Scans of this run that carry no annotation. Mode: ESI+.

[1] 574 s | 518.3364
{"ions": [[161.134, 110], [173.106, 108], [183.155, 105], [235.050, 495], [278.237, 107], [291.110, 418], [347.175, 999], [348.177, 244], [403.240, 244], [459.306, 261]]}

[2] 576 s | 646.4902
{"ions": [[98.984, 52], [157.119, 46], [183.995, 49], [235.102, 48], [235.133, 58], [276.171, 46], [327.239, 74], [358.237, 54], [362.187, 47], [646.490, 999]]}

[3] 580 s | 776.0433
{"ions": [[117.092, 634], [157.101, 639], [157.123, 547], [175.134, 914], [233.173, 545], [389.247, 770], [447.288, 999], [505.331, 874], [563.371, 583], [679.458, 558]]}

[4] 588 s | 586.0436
{"ions": [[125.993, 107], [177.086, 179], [331.955, 110], [373.964, 87], [391.971, 138], [455.986, 154], [475.990, 134], [558.014, 999], [559.014, 184], [586.046, 559]]}

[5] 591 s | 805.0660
{"ions": [[117.090, 668], [175.131, 474], [186.124, 813], [233.175, 662], [389.248, 893], [447.292, 962], [505.328, 999], [563.367, 503], [621.415, 666], [679.452, 718]]}

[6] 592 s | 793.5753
{"ions": [[87.045, 297], [108.086, 794], [115.075, 342], [117.090, 999], [157.123, 276], [175.131, 441], [190.902, 280], [233.172, 482], [309.229, 300], [367.264, 364]]}

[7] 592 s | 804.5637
{"ions": [[117.091, 999], [157.104, 421], [175.131, 662], [233.173, 606], [331.208, 523], [389.250, 587], [447.290, 719], [505.333, 749], [563.373, 522], [621.416, 446]]}

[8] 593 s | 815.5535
{"ions": [[157.123, 64], [175.132, 53], [186.122, 65], [233.170, 105], [255.156, 58], [389.250, 84], [505.333, 58], [563.373, 79], [737.500, 52], [815.554, 999]]}

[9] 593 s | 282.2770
{"ions": [[85.028, 513], [95.086, 918], [107.088, 756], [109.099, 545], [157.104, 594], [173.096, 632], [213.130, 594], [225.127, 540], [227.140, 524], [243.179, 999]]}

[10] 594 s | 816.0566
{"ions": [[117.090, 84], [157.122, 85], [175.133, 99], [233.173, 65], [389.244, 77], [505.326, 54], [551.485, 52], [563.376, 79], [814.541, 120], [816.055, 999]]}

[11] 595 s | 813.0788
{"ions": [[117.091, 999], [175.131, 691], [233.175, 781], [389.248, 616], [438.289, 526], [467.305, 462], [505.322, 969], [563.371, 672], [621.419, 661], [795.545, 627]]}

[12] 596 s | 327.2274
{"ions": [[120.836, 76], [121.105, 97], [212.142, 66], [215.193, 75], [250.160, 73], [257.153, 66], [284.295, 101], [325.207, 157], [325.236, 75], [327.226, 999]]}

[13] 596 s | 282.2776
{"ions": [[111.082, 497], [121.099, 508], [134.098, 861], [149.021, 999], [179.088, 607], [185.094, 734], [201.122, 546], [223.144, 524], [224.145, 552], [253.156, 524]]}

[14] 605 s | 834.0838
{"ions": [[117.091, 764], [157.121, 558], [186.124, 723], [389.246, 558], [447.290, 999], [505.334, 899], [563.377, 769], [621.414, 676], [679.452, 549], [737.493, 527]]}

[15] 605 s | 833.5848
{"ions": [[87.045, 499], [175.132, 910], [186.122, 527], [233.172, 466], [389.247, 978], [447.290, 999], [505.330, 459], [563.374, 803], [679.451, 525], [737.497, 784]]}

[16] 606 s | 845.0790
{"ions": [[117.089, 99], [157.103, 62], [157.121, 79], [175.135, 71], [186.121, 66], [505.336, 58], [679.447, 64], [737.494, 48], [843.565, 59], [845.077, 999]]}

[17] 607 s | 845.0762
{"ions": [[117.092, 114], [175.131, 82], [186.124, 79], [389.242, 55], [447.291, 54], [505.329, 63], [621.421, 52], [623.422, 43], [843.566, 44], [845.077, 999]]}

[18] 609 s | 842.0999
{"ions": [[117.090, 999], [175.130, 533], [186.126, 551], [273.184, 422], [505.329, 759], [563.372, 653], [564.376, 445], [621.417, 574], [679.453, 454], [680.456, 442]]}

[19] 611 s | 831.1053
{"ions": [[115.075, 485], [117.090, 789], [175.133, 672], [186.123, 808], [389.246, 540], [447.292, 999], [563.372, 805], [679.455, 757], [737.495, 634], [795.537, 627]]}

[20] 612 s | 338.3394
{"ions": [[88.076, 600], [97.099, 611], [114.090, 502], [121.101, 693], [174.103, 453], [178.180, 415], [181.156, 568], [256.265, 606], [303.303, 590], [338.338, 999]]}

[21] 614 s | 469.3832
{"ions": [[99.044, 82], [118.971, 70], [149.143, 74], [287.173, 64], [289.127, 62], [303.126, 64], [338.345, 67], [466.534, 74], [467.531, 141], [469.383, 999]]}

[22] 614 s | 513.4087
{"ions": [[102.094, 83], [154.028, 75], [174.020, 68], [183.042, 86], [238.835, 71], [241.089, 75], [245.163, 79], [283.299, 83], [437.964, 75], [513.409, 999]]}

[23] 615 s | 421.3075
{"ions": [[84.047, 60], [109.104, 70], [146.988, 62], [309.186, 130], [322.149, 62], [365.247, 458], [366.248, 82], [367.252, 83], [418.327, 63], [421.308, 999]]}

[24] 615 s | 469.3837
{"ions": [[137.127, 81], [179.118, 86], [182.104, 76], [233.123, 80], [246.933, 75], [252.076, 75], [254.153, 78], [301.148, 83], [467.542, 94], [469.384, 999]]}

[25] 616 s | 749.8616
{"ions": [[97.064, 302], [108.083, 617], [117.091, 999], [166.127, 351], [175.130, 561], [195.146, 338], [233.172, 342], [291.215, 220], [349.258, 258], [679.465, 370]]}

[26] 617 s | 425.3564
{"ions": [[81.069, 119], [111.107, 94], [116.976, 91], [139.108, 98], [195.002, 97], [229.074, 156], [239.893, 90], [367.254, 124], [423.203, 98], [425.356, 999]]}

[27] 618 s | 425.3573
{"ions": [[97.066, 76], [153.028, 89], [155.034, 90], [170.995, 80], [214.980, 80], [291.111, 78], [324.311, 87], [378.350, 80], [423.312, 95], [425.356, 999]]}

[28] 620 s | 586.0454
{"ions": [[105.069, 103], [269.928, 107], [393.973, 180], [413.979, 111], [475.988, 197], [496.007, 97], [503.036, 104], [558.012, 999], [559.019, 205], [586.046, 423]]}

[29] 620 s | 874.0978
{"ions": [[117.091, 78], [175.129, 62], [389.247, 110], [505.328, 81], [563.375, 55], [621.415, 59], [737.491, 68], [795.537, 54], [872.589, 72], [874.098, 999]]}

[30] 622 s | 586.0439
{"ions": [[174.070, 175], [371.963, 160], [389.247, 192], [393.965, 225], [455.988, 253], [487.321, 131], [504.043, 134], [558.013, 999], [559.016, 143], [586.041, 362]]}

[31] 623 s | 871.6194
{"ions": [[117.090, 999], [175.131, 600], [233.172, 534], [389.251, 529], [447.292, 811], [505.333, 655], [563.374, 741], [621.415, 707], [679.455, 497], [737.499, 495]]}

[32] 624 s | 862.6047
{"ions": [[115.074, 702], [117.091, 983], [175.133, 976], [186.122, 575], [389.248, 999], [505.333, 639], [563.371, 767], [621.415, 628], [737.497, 787], [795.535, 656]]}

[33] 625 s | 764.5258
{"ions": [[117.089, 267], [233.171, 162], [438.281, 338], [447.288, 310], [496.327, 194], [505.335, 235], [525.344, 189], [554.379, 156], [621.412, 187], [764.517, 999]]}

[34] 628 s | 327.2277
{"ions": [[83.048, 99], [85.100, 101], [124.089, 143], [125.101, 94], [173.088, 98], [177.107, 102], [192.871, 127], [220.866, 119], [325.214, 133], [327.229, 999]]}

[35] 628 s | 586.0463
{"ions": [[175.134, 135], [269.940, 134], [438.231, 130], [438.292, 140], [447.286, 170], [455.985, 124], [475.986, 189], [558.014, 999], [559.014, 170], [586.055, 307]]}

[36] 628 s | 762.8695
{"ions": [[117.090, 487], [157.121, 534], [175.132, 629], [233.177, 551], [438.288, 943], [496.325, 999], [525.342, 521], [621.418, 607], [679.457, 844], [737.498, 883]]}

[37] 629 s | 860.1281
{"ions": [[115.074, 345], [117.090, 999], [175.131, 535], [233.170, 533], [389.245, 689], [447.281, 550], [563.378, 572], [621.409, 349], [679.447, 354], [737.501, 384]]}

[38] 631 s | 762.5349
{"ions": [[108.087, 521], [157.122, 623], [186.127, 576], [389.251, 611], [438.281, 999], [447.289, 533], [467.805, 650], [525.353, 737], [583.891, 556], [737.502, 639]]}

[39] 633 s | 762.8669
{"ions": [[117.090, 683], [351.227, 770], [389.247, 719], [438.789, 967], [447.290, 697], [467.810, 861], [525.355, 857], [525.848, 999], [545.357, 825], [679.458, 985]]}

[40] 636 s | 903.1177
{"ions": [[157.102, 120], [186.124, 115], [371.235, 75], [389.243, 146], [505.335, 84], [563.375, 114], [622.414, 85], [795.542, 75], [901.614, 203], [903.121, 999]]}

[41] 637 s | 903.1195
{"ions": [[117.091, 110], [157.101, 81], [186.120, 62], [505.335, 92], [563.375, 92], [621.410, 83], [679.459, 60], [796.544, 56], [901.612, 138], [903.120, 999]]}

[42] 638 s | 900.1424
{"ions": [[117.091, 884], [186.122, 769], [389.248, 536], [447.294, 593], [563.374, 835], [621.419, 735], [622.420, 460], [679.461, 691], [737.490, 999], [795.536, 558]]}

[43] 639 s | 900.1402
{"ions": [[115.076, 507], [117.090, 999], [157.119, 490], [313.198, 468], [389.247, 517], [447.290, 831], [505.333, 656], [563.374, 487], [679.458, 720], [737.500, 704]]}

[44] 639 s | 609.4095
{"ions": [[215.146, 113], [307.106, 117], [342.220, 195], [372.249, 139], [389.245, 188], [390.240, 134], [409.768, 161], [438.290, 143], [505.333, 114], [609.407, 999]]}

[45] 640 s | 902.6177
{"ions": [[99.080, 55], [117.091, 53], [157.103, 59], [175.133, 94], [233.175, 79], [447.291, 58], [505.334, 59], [737.499, 55], [795.538, 65], [902.619, 999]]}

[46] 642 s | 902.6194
{"ions": [[157.104, 35], [186.124, 63], [389.252, 64], [447.290, 36], [505.330, 45], [563.376, 67], [621.413, 53], [679.455, 53], [737.501, 59], [902.618, 999]]}

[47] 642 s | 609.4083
{"ions": [[327.234, 144], [332.220, 141], [337.165, 136], [389.249, 177], [409.262, 283], [447.292, 228], [496.829, 176], [505.330, 144], [525.361, 131], [609.411, 999]]}

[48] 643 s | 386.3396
{"ions": [[97.066, 84], [117.980, 78], [143.022, 78], [151.119, 91], [151.146, 80], [160.043, 88], [327.226, 120], [338.346, 97], [339.344, 78], [386.341, 999]]}

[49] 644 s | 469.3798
{"ions": [[95.090, 64], [169.033, 63], [199.028, 54], [203.022, 67], [256.317, 57], [287.171, 132], [341.175, 96], [421.252, 54], [467.277, 64], [469.383, 999]]}

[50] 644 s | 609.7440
{"ions": [[175.132, 91], [351.222, 116], [389.249, 151], [409.268, 166], [447.294, 224], [467.301, 127], [496.824, 117], [505.328, 124], [563.371, 106], [609.742, 999]]}

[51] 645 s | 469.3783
{"ions": [[86.106, 75], [149.012, 56], [154.018, 55], [162.976, 54], [167.042, 61], [175.998, 61], [189.006, 55], [204.963, 58], [287.173, 159], [469.383, 999]]}

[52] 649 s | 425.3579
{"ions": [[118.966, 153], [145.016, 223], [160.991, 250], [170.992, 267], [173.010, 246], [174.990, 255], [176.984, 182], [181.052, 202], [189.007, 268], [425.357, 999]]}

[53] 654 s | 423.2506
{"ions": [[145.018, 894], [169.033, 701], [170.992, 701], [173.011, 836], [174.989, 713], [181.048, 707], [189.003, 999], [209.099, 689], [341.196, 888], [421.238, 876]]}

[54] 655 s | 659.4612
{"ions": [[147.080, 28], [271.060, 30], [380.752, 38], [419.256, 67], [482.253, 36], [491.274, 34], [537.488, 40], [559.452, 32], [657.595, 31], [659.461, 999]]}

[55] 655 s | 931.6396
{"ions": [[117.091, 79], [255.150, 51], [389.250, 73], [447.288, 60], [505.331, 64], [563.378, 73], [679.460, 73], [737.500, 72], [795.546, 66], [931.639, 999]]}

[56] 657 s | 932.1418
{"ions": [[117.089, 74], [175.134, 54], [389.248, 94], [505.329, 58], [506.335, 66], [737.492, 113], [795.542, 61], [911.620, 52], [930.632, 55], [932.142, 999]]}

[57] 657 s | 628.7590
{"ions": [[157.107, 145], [380.247, 212], [389.249, 197], [447.292, 260], [467.316, 143], [468.301, 166], [496.836, 147], [505.333, 170], [563.376, 142], [628.756, 999]]}

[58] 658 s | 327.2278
{"ions": [[115.962, 233], [192.874, 137], [210.884, 157], [215.890, 221], [217.884, 177], [220.867, 228], [233.901, 245], [238.878, 201], [243.886, 144], [327.228, 999]]}

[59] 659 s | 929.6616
{"ions": [[117.092, 735], [175.132, 836], [186.122, 916], [233.176, 845], [244.166, 856], [389.251, 691], [447.294, 876], [505.333, 999], [621.417, 838], [679.458, 695]]}

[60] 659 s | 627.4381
{"ions": [[117.089, 404], [389.247, 334], [409.266, 481], [438.283, 513], [438.786, 539], [505.330, 492], [506.336, 440], [525.357, 342], [563.361, 365], [624.034, 999]]}

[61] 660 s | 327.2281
{"ions": [[117.958, 159], [192.872, 166], [202.868, 165], [210.886, 146], [220.870, 221], [228.894, 250], [233.901, 170], [235.894, 188], [238.875, 211], [327.229, 999]]}

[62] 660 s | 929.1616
{"ions": [[115.074, 811], [117.090, 999], [175.133, 788], [186.121, 663], [215.144, 805], [233.174, 934], [447.289, 965], [563.375, 682], [679.454, 653], [737.498, 653]]}

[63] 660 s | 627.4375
{"ions": [[117.091, 495], [331.205, 373], [371.240, 327], [389.248, 360], [410.267, 354], [447.295, 611], [505.331, 354], [621.419, 520], [624.035, 999], [625.381, 323]]}

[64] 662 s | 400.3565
{"ions": [[115.965, 206], [117.959, 206], [119.954, 112], [168.091, 92], [190.901, 97], [267.946, 105], [272.201, 93], [353.169, 100], [397.973, 98], [400.354, 999]]}

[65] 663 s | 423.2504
{"ions": [[130.999, 586], [142.999, 474], [170.993, 803], [173.011, 999], [174.991, 624], [181.053, 514], [185.007, 512], [189.004, 688], [195.069, 477], [199.027, 723]]}

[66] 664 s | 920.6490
{"ions": [[115.074, 999], [117.091, 842], [175.132, 603], [233.172, 522], [447.288, 821], [505.333, 444], [563.377, 522], [621.409, 446], [680.470, 446], [853.582, 565]]}

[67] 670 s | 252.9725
{"ions": [[95.088, 116], [110.021, 138], [115.965, 999], [116.974, 116], [117.960, 263], [118.968, 144], [119.957, 178], [137.060, 103], [211.073, 100], [223.079, 131]]}

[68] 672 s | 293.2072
{"ions": [[80.942, 100], [98.961, 111], [115.964, 999], [116.973, 189], [117.960, 498], [119.956, 254], [123.120, 97], [211.946, 101], [216.037, 94], [229.958, 116]]}

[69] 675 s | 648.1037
{"ions": [[313.195, 121], [351.220, 137], [371.243, 173], [409.266, 201], [447.295, 224], [505.334, 131], [563.380, 153], [621.421, 131], [645.482, 246], [648.102, 999]]}

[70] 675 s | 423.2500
{"ions": [[116.973, 776], [157.015, 862], [158.976, 635], [158.992, 772], [170.994, 870], [173.007, 810], [174.991, 999], [176.987, 635], [184.985, 703], [199.027, 798]]}

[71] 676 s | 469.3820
{"ions": [[131.010, 80], [149.136, 77], [174.992, 109], [186.981, 102], [191.001, 130], [192.998, 90], [199.026, 129], [337.158, 94], [341.175, 105], [469.384, 999]]}

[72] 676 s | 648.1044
{"ions": [[186.126, 139], [313.199, 153], [371.246, 134], [409.263, 149], [438.282, 116], [447.296, 161], [496.320, 146], [563.379, 198], [645.494, 235], [648.104, 999]]}

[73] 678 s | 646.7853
{"ions": [[117.092, 473], [313.193, 755], [380.247, 618], [389.250, 999], [447.291, 553], [467.297, 522], [487.314, 450], [496.334, 591], [505.334, 576], [525.343, 572]]}

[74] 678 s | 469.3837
{"ions": [[167.034, 52], [185.008, 64], [187.000, 56], [189.006, 55], [195.072, 74], [200.031, 58], [201.027, 53], [211.084, 70], [253.078, 66], [469.385, 999]]}

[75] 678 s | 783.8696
{"ions": [[438.288, 189], [447.296, 116], [466.299, 103], [467.309, 103], [496.322, 179], [496.828, 185], [505.342, 132], [525.344, 248], [554.876, 117], [783.871, 999]]}

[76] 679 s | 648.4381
{"ions": [[117.089, 84], [331.208, 73], [351.726, 83], [389.249, 127], [409.267, 87], [438.293, 72], [447.292, 75], [505.330, 87], [621.414, 166], [648.437, 999]]}

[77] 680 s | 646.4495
{"ions": [[371.237, 548], [389.246, 656], [409.264, 925], [409.770, 639], [429.281, 616], [447.290, 999], [467.809, 562], [496.323, 679], [563.372, 646], [621.418, 626]]}

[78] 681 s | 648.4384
{"ions": [[117.091, 69], [331.204, 52], [351.226, 60], [389.248, 63], [447.289, 115], [496.330, 53], [505.329, 78], [622.426, 59], [645.497, 67], [648.439, 999]]}

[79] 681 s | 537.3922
{"ions": [[155.121, 41], [188.073, 37], [233.032, 40], [243.181, 41], [279.323, 38], [325.216, 37], [369.198, 37], [373.226, 50], [535.323, 226], [537.393, 999]]}

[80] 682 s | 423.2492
{"ions": [[116.970, 560], [116.985, 484], [142.999, 507], [158.998, 682], [174.992, 961], [189.004, 999], [195.065, 686], [199.004, 602], [341.196, 793], [359.211, 534]]}

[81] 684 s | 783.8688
{"ions": [[117.090, 129], [233.179, 190], [409.267, 126], [438.282, 162], [447.286, 178], [466.299, 122], [467.306, 226], [467.810, 147], [612.420, 185], [783.867, 999]]}

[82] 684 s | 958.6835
{"ions": [[117.090, 923], [157.103, 684], [175.131, 695], [186.125, 645], [273.184, 732], [389.249, 999], [447.292, 818], [505.333, 645], [563.376, 858], [621.422, 799]]}

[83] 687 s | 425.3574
{"ions": [[149.009, 219], [158.995, 149], [159.013, 234], [170.994, 208], [174.991, 356], [184.982, 161], [185.011, 330], [191.001, 169], [343.190, 173], [425.357, 999]]}

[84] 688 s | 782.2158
{"ions": [[117.089, 557], [186.124, 999], [380.242, 826], [438.287, 581], [496.325, 733], [525.342, 608], [621.428, 633], [670.456, 633], [679.458, 840], [737.498, 684]]}

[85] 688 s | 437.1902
{"ions": [[170.998, 135], [173.011, 121], [177.004, 139], [190.954, 118], [199.022, 141], [314.168, 189], [331.175, 136], [366.281, 119], [435.325, 122], [437.190, 999]]}

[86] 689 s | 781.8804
{"ions": [[380.245, 352], [389.252, 613], [409.265, 779], [438.284, 518], [447.290, 402], [467.808, 388], [496.327, 999], [554.868, 347], [621.410, 359], [737.494, 379]]}

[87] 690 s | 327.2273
{"ions": [[116.971, 142], [192.875, 146], [215.891, 190], [230.865, 189], [233.898, 192], [243.885, 133], [261.893, 185], [263.895, 114], [325.213, 135], [327.227, 999]]}

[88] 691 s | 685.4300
{"ions": [[314.218, 30], [327.232, 29], [343.223, 29], [366.243, 35], [369.166, 28], [407.177, 28], [496.249, 29], [505.334, 30], [682.475, 35], [685.431, 999]]}

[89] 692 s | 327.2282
{"ions": [[115.964, 234], [192.871, 136], [210.883, 151], [215.888, 184], [230.863, 204], [233.898, 282], [235.896, 122], [245.878, 123], [325.210, 295], [327.229, 999]]}

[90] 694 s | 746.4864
{"ions": [[195.003, 253], [439.202, 238], [495.264, 973], [496.266, 372], [551.324, 999], [552.328, 438], [607.392, 833], [608.396, 358], [663.451, 499], [664.458, 303]]}

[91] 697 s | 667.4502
{"ions": [[343.223, 110], [351.222, 117], [380.751, 120], [409.272, 196], [496.319, 111], [525.344, 124], [563.378, 106], [621.413, 137], [622.027, 116], [667.449, 999]]}

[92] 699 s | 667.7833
{"ions": [[313.195, 126], [342.215, 89], [343.219, 109], [380.244, 124], [447.293, 144], [467.805, 111], [505.328, 168], [545.362, 84], [623.057, 100], [667.785, 999]]}

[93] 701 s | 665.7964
{"ions": [[174.070, 529], [380.243, 629], [380.748, 474], [389.248, 605], [438.281, 570], [447.293, 467], [496.329, 999], [505.334, 743], [563.373, 657], [621.419, 688]]}

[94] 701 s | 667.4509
{"ions": [[117.087, 86], [380.246, 85], [389.251, 84], [409.262, 90], [409.762, 79], [447.291, 132], [496.324, 81], [563.371, 98], [621.414, 100], [667.448, 999]]}

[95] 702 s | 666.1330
{"ions": [[175.137, 657], [313.201, 738], [380.249, 967], [389.251, 896], [438.285, 999], [447.289, 904], [467.302, 720], [505.329, 765], [563.378, 675], [621.413, 742]]}

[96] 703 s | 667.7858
{"ions": [[157.104, 75], [175.131, 100], [313.199, 83], [331.207, 79], [389.251, 97], [409.264, 173], [447.291, 127], [505.334, 116], [563.368, 116], [667.784, 999]]}

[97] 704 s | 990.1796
{"ions": [[117.091, 61], [157.104, 101], [186.127, 88], [255.159, 57], [563.371, 74], [737.502, 76], [795.548, 102], [853.586, 123], [911.615, 88], [990.182, 999]]}

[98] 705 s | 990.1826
{"ions": [[99.082, 62], [117.091, 60], [157.116, 63], [175.133, 58], [186.121, 84], [244.164, 63], [563.374, 190], [679.459, 77], [797.544, 58], [990.182, 999]]}

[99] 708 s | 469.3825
{"ions": [[103.056, 58], [170.997, 61], [179.065, 57], [180.990, 92], [183.054, 54], [199.029, 96], [287.177, 56], [355.256, 56], [423.264, 59], [469.383, 999]]}

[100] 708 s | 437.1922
{"ions": [[84.047, 131], [149.024, 171], [160.006, 107], [175.016, 115], [177.012, 251], [227.066, 163], [242.088, 110], [284.291, 110], [367.332, 117], [437.190, 999]]}

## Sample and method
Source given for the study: environmental samples
MS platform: maXis
Preparation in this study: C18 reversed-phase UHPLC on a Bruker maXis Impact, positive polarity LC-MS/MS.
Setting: cave
Material: bacterial isolate
Project: Cave Bacteria Metabolic Profiling
Keywords: Cave Bacteria
MassIVE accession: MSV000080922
